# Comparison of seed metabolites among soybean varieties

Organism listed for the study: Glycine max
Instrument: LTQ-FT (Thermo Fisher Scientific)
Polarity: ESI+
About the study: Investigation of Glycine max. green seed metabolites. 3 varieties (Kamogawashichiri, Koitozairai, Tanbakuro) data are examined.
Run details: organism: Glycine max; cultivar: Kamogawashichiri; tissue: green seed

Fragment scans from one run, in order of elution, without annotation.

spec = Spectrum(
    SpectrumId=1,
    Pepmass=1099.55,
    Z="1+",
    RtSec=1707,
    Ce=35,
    mzs=np.array([336.54, 379.56, 419.46, 437.33, 455.35, 473.27, 563.26, 581.13, 595.29, 599.24, 613.31, 613.97, 631.32, 739.32, 756.75, 775.09, 805.71, 932.58, 936.66, 937.32, 980.74, 1070.41]),
    intensities=np.array([9, 8, 15, 56, 100, 20, 20, 87, 31, 15, 93, 8, 7, 42, 28, 29, 10, 8, 20, 28, 16, 22])
)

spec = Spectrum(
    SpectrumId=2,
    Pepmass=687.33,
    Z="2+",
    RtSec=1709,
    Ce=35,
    mzs=np.array([289.17, 414.82, 427.12, 436.09, 436.74, 444.79, 515.14, 523.95, 524.83, 532.98, 565.24, 583.44, 614.05, 614.74, 741.13, 871.07, 888.68, 889.28, 939.25, 1065.17, 1066.31, 1085.04]),
    intensities=np.array([10, 10, 22, 37, 15, 9, 11, 60, 8, 20, 33, 17, 100, 16, 10, 27, 20, 94, 45, 41, 10, 27])
)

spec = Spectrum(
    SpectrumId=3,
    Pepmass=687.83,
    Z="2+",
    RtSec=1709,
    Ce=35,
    mzs=np.array([228.94, 289.19, 427.14, 436.22, 523.98, 524.67, 532.91, 565.35, 583.22, 606.10, 614.18, 615.24, 813.41, 871.23, 889.16, 890.15, 939.13, 940.33, 959.11, 1065.10, 1066.33, 1084.93]),
    intensities=np.array([10, 6, 9, 26, 46, 10, 9, 13, 11, 6, 100, 7, 6, 20, 49, 21, 32, 12, 5, 39, 12, 21])
)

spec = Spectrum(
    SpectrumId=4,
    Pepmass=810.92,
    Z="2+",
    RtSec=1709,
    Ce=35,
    mzs=np.array([666.15, 680.14, 681.13, 722.45, 723.06, 727.78, 728.55, 736.64, 737.64, 788.21, 789.22, 793.30, 794.03, 994.58, 1065.58, 1066.62, 1164.65, 1165.59, 1166.52, 1221.66, 1222.60]),
    intensities=np.array([17, 62, 11, 8, 9, 4, 3, 100, 17, 19, 6, 5, 4, 4, 8, 5, 18, 11, 4, 8, 5])
)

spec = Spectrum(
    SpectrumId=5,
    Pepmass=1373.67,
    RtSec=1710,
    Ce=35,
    mzs=np.array([401.47, 439.47, 473.40, 565.68, 579.50, 600.99, 615.10, 726.56, 835.69, 871.50, 889.29, 1034.63, 1035.63, 1046.77, 1064.96, 1065.65, 1093.29, 1192.92, 1227.24, 1302.63]),
    intensities=np.array([6, 26, 20, 7, 7, 7, 14, 35, 11, 46, 100, 32, 12, 15, 76, 49, 49, 20, 24, 88])
)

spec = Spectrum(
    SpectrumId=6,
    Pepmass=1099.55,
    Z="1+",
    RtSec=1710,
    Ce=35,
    mzs=np.array([338.96, 419.40, 436.53, 437.27, 455.47, 473.40, 542.24, 581.18, 595.56, 598.51, 613.32, 617.33, 649.62, 663.17, 706.30, 739.17, 756.98, 774.62, 775.31, 811.13, 937.24, 938.07]),
    intensities=np.array([7, 21, 8, 24, 59, 8, 5, 27, 15, 6, 100, 8, 7, 5, 6, 11, 20, 7, 15, 13, 13, 6])
)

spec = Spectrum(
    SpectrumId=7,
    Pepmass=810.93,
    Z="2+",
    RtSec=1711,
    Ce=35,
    mzs=np.array([308.28, 666.16, 667.11, 680.12, 681.12, 722.65, 727.73, 728.50, 736.63, 737.60, 788.21, 789.12, 793.65, 994.48, 995.60, 1065.62, 1066.63, 1164.63, 1165.64, 1166.64, 1221.61, 1222.57]),
    intensities=np.array([3, 18, 4, 58, 11, 18, 5, 3, 100, 23, 19, 4, 8, 5, 3, 7, 7, 18, 12, 4, 9, 8])
)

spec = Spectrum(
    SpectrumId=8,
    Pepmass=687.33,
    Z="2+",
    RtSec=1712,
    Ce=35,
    mzs=np.array([289.03, 437.20, 445.00, 470.09, 509.13, 514.85, 524.06, 549.87, 565.19, 574.63, 583.74, 614.01, 614.69, 741.03, 871.06, 889.19, 890.22, 939.01, 940.42, 1065.11, 1065.94, 1085.10]),
    intensities=np.array([21, 14, 17, 14, 18, 13, 70, 13, 37, 22, 14, 100, 14, 13, 17, 81, 15, 61, 19, 45, 36, 31])
)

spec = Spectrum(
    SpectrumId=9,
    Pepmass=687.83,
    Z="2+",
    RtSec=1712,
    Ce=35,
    mzs=np.array([229.25, 426.93, 428.12, 436.19, 521.50, 523.99, 524.65, 532.84, 565.37, 566.34, 582.95, 614.26, 669.26, 871.33, 889.14, 890.17, 939.18, 940.28, 1064.41, 1065.20, 1085.06, 1086.07]),
    intensities=np.array([8, 18, 8, 32, 7, 24, 9, 12, 17, 12, 12, 100, 7, 20, 44, 24, 49, 10, 8, 40, 13, 7])
)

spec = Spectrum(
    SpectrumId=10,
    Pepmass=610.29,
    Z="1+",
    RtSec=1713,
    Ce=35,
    mzs=np.array([195.16, 224.10, 236.23, 365.29, 366.34, 368.16, 395.48, 396.60, 397.30, 398.29, 399.28, 434.23, 436.20, 437.29, 448.30, 449.32, 450.42, 577.38, 578.35, 591.31]),
    intensities=np.array([18, 4, 8, 14, 4, 10, 4, 9, 100, 22, 3, 3, 13, 3, 100, 24, 4, 23, 8, 3])
)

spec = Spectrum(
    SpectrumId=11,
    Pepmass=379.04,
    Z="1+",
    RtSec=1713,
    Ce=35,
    mzs=np.array([309.96, 311.01, 311.97]),
    intensities=np.array([100, 14, 29])
)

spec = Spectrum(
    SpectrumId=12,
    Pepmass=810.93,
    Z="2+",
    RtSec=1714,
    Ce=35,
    mzs=np.array([665.90, 666.67, 680.11, 681.06, 722.34, 723.08, 727.82, 736.69, 737.52, 738.19, 788.15, 788.97, 793.35, 994.57, 1065.58, 1066.63, 1164.68, 1165.65, 1166.63, 1221.70, 1222.68, 1223.71]),
    intensities=np.array([9, 11, 59, 10, 10, 9, 7, 100, 14, 5, 14, 4, 13, 3, 9, 5, 19, 9, 3, 9, 6, 3])
)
